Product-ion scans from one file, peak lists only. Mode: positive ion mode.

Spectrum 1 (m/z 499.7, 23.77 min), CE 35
314.0 | 30
314.9 | 62
348.8 | 40
350.0 | 29
371.0 | 97
372.1 | 39
388.6 | 47
406.8 | 29
425.0 | 79
435.8 | 86
481.2 | 85
482.1 | 48
490.2 | 1000
491.1 | 382

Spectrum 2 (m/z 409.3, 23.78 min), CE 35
280.9 | 139
294.3 | 1000
334.9 | 132
344.8 | 163
346.0 | 214
348.8 | 81
351.8 | 969
352.9 | 83
369.8 | 81
390.6 | 84
391.4 | 176
392.2 | 110
394.4 | 119
399.5 | 93

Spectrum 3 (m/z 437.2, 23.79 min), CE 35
294.2 | 22
307.1 | 16
309.0 | 233
309.9 | 11
345.0 | 1000
363.0 | 27
408.9 | 22
419.1 | 11

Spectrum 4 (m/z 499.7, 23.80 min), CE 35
315.1 | 97
350.0 | 50
371.1 | 63
372.0 | 90
425.0 | 93
426.0 | 38
435.4 | 39
436.1 | 62
439.9 | 38
471.9 | 37
481.3 | 87
482.1 | 72
490.2 | 1000
491.0 | 386

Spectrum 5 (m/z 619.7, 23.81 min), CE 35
436.2 | 341
469.1 | 279
469.9 | 177
491.2 | 572
492.1 | 379
509.7 | 197
544.9 | 221
547.3 | 174
556.5 | 368
559.9 | 177
574.4 | 821
601.2 | 285
602.3 | 1000
610.7 | 583

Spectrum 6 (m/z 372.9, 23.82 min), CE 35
188.1 | 35
242.9 | 1000
245.0 | 25
260.6 | 246
262.6 | 21
298.0 | 23
298.9 | 35
308.9 | 20
317.0 | 44
329.1 | 26
335.1 | 21
354.4 | 20
355.1 | 54
372.9 | 257

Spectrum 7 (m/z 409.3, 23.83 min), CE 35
147.0 | 85
207.9 | 88
276.2 | 125
281.0 | 75
294.1 | 1000
345.3 | 187
346.1 | 106
351.1 | 69
351.8 | 695
352.9 | 101
370.9 | 75
391.2 | 201
392.3 | 178
400.4 | 76

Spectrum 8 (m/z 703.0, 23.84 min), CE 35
307.2 | 238
435.0 | 560
552.2 | 84
553.3 | 135
574.4 | 100
575.1 | 1000
593.0 | 99
628.8 | 132
635.9 | 89
638.5 | 151
639.4 | 117
684.4 | 132
685.5 | 161
694.0 | 250

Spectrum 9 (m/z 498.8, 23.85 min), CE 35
314.0 | 12
349.0 | 21
370.2 | 25
371.0 | 38
388.7 | 19
425.0 | 16
434.0 | 11
435.1 | 15
435.9 | 19
453.2 | 22
480.6 | 71
481.5 | 10
489.7 | 1000
490.5 | 193

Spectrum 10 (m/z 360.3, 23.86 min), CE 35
176.0 | 308
231.2 | 335
232.0 | 369
232.9 | 1000
250.8 | 456
268.8 | 481
286.2 | 265
296.2 | 741
302.2 | 280
316.0 | 285
324.9 | 445
342.2 | 701
343.0 | 764
350.9 | 465

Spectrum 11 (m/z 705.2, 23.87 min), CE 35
476.2 | 467
493.3 | 296
555.0 | 382
576.9 | 1000
578.0 | 382
612.6 | 326
630.9 | 491
631.8 | 312
641.8 | 475
645.4 | 313
686.6 | 812
687.3 | 737
688.5 | 295
695.7 | 421

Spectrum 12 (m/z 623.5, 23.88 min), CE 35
235.2 | 70
263.1 | 80
307.0 | 61
326.2 | 76
332.2 | 133
343.6 | 58
344.2 | 268
350.2 | 63
403.2 | 85
431.2 | 154
435.0 | 109
495.1 | 143
605.5 | 505
606.5 | 1000

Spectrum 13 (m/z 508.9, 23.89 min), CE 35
214.9 | 40
307.0 | 44
345.0 | 115
359.0 | 29
381.0 | 122
398.7 | 38
434.9 | 1000
440.9 | 17
444.7 | 30
490.5 | 48
491.6 | 37
499.3 | 17
500.2 | 75
501.0 | 17

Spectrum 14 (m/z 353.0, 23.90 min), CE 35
224.9 | 947
225.8 | 168
226.9 | 440
229.0 | 114
242.8 | 320
244.9 | 241
262.6 | 167
279.0 | 162
289.0 | 576
296.8 | 1000
314.7 | 111
334.9 | 309
336.0 | 106
342.9 | 120

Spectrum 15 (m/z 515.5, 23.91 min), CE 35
175.0 | 338
225.1 | 63
242.1 | 249
257.1 | 432
271.1 | 156
274.2 | 103
341.1 | 163
365.0 | 54
367.3 | 56
385.3 | 82
441.0 | 61
497.3 | 218
498.4 | 1000
499.3 | 72

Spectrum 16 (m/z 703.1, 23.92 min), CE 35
307.1 | 297
435.0 | 453
553.1 | 143
558.1 | 105
575.0 | 1000
593.9 | 82
628.8 | 277
638.5 | 219
639.7 | 94
646.3 | 93
685.2 | 231
693.6 | 243
694.6 | 81
703.0 | 75

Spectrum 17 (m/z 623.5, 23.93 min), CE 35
235.1 | 70
263.1 | 85
274.2 | 44
307.0 | 65
326.2 | 83
332.1 | 126
344.1 | 305
350.2 | 71
403.1 | 75
431.1 | 142
435.0 | 107
495.1 | 129
605.5 | 512
606.5 | 1000

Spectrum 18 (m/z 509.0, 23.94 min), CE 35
214.9 | 17
307.1 | 20
345.0 | 52
358.9 | 18
381.0 | 56
398.7 | 18
434.8 | 1000
490.7 | 14
491.7 | 30
499.8 | 22
500.6 | 43

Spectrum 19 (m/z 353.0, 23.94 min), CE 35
201.9 | 177
219.0 | 135
224.8 | 1000
225.8 | 284
226.9 | 198
229.0 | 122
242.8 | 339
244.9 | 276
278.9 | 123
288.9 | 420
296.8 | 828
335.0 | 167
342.9 | 180
352.8 | 155

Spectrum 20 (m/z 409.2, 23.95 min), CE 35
208.0 | 106
277.6 | 111
280.9 | 166
294.3 | 533
335.1 | 99
344.9 | 224
346.1 | 269
351.8 | 1000
353.0 | 93
365.0 | 104
391.2 | 219
392.2 | 92
394.2 | 100
400.1 | 89

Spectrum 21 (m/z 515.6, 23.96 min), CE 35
175.0 | 386
225.0 | 82
242.1 | 298
257.1 | 472
271.2 | 196
274.2 | 127
341.2 | 180
365.0 | 87
368.2 | 67
385.3 | 78
387.1 | 71
497.6 | 382
498.4 | 1000
499.5 | 129

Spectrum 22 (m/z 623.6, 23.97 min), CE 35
235.2 | 70
263.2 | 107
307.0 | 74
326.3 | 81
332.2 | 146
344.3 | 318
350.3 | 87
361.3 | 53
403.3 | 94
431.2 | 181
434.9 | 118
495.1 | 162
605.6 | 725
606.5 | 1000

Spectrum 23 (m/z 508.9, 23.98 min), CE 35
214.9 | 28
296.8 | 12
307.0 | 32
345.1 | 94
359.0 | 26
381.0 | 95
398.9 | 21
434.8 | 1000
445.0 | 20
463.0 | 10
490.6 | 27
491.4 | 26
492.0 | 23
500.2 | 91

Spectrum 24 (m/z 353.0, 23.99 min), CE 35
224.8 | 1000
225.9 | 188
226.9 | 433
229.0 | 106
242.9 | 333
244.0 | 104
244.9 | 176
288.9 | 344
296.8 | 627
314.6 | 110
335.0 | 224
342.9 | 125
343.9 | 110
352.6 | 94

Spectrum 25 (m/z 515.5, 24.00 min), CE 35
175.0 | 406
225.1 | 88
242.1 | 322
257.1 | 540
271.1 | 205
274.2 | 139
341.2 | 187
365.0 | 74
368.3 | 78
382.3 | 73
385.3 | 96
497.6 | 463
498.4 | 1000
499.6 | 74

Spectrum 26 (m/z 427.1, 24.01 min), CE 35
214.9 | 967
232.8 | 283
296.9 | 121
299.0 | 315
307.0 | 243
316.6 | 117
345.1 | 1000
352.9 | 119
358.8 | 122
382.2 | 141
408.3 | 186
409.2 | 254
410.0 | 118
417.4 | 143

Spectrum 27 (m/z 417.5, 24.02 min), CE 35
174.9 | 894
176.1 | 555
204.9 | 511
214.8 | 543
231.8 | 491
249.7 | 414
255.2 | 395
288.9 | 442
306.8 | 351
343.0 | 736
345.0 | 354
353.8 | 1000
399.3 | 403
400.3 | 701

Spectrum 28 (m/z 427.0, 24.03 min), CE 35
214.9 | 1000
232.6 | 359
240.9 | 169
296.8 | 129
299.0 | 376
307.1 | 371
345.1 | 956
353.1 | 120
363.2 | 143
382.4 | 206
408.3 | 287
409.1 | 260
417.1 | 115
418.0 | 131

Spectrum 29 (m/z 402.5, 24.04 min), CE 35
281.9 | 436
315.8 | 580
317.0 | 480
328.8 | 1000
338.1 | 572
338.9 | 656
344.0 | 734
345.0 | 461
346.0 | 480
356.9 | 433
361.8 | 384
373.8 | 418
384.0 | 579
385.1 | 680

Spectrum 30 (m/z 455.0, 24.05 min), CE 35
243.0 | 54
260.8 | 18
269.9 | 1000
287.6 | 194
298.9 | 20
327.1 | 21
344.9 | 53
345.9 | 14
380.9 | 21
390.8 | 33
392.1 | 22
409.0 | 19
437.2 | 27
454.7 | 19
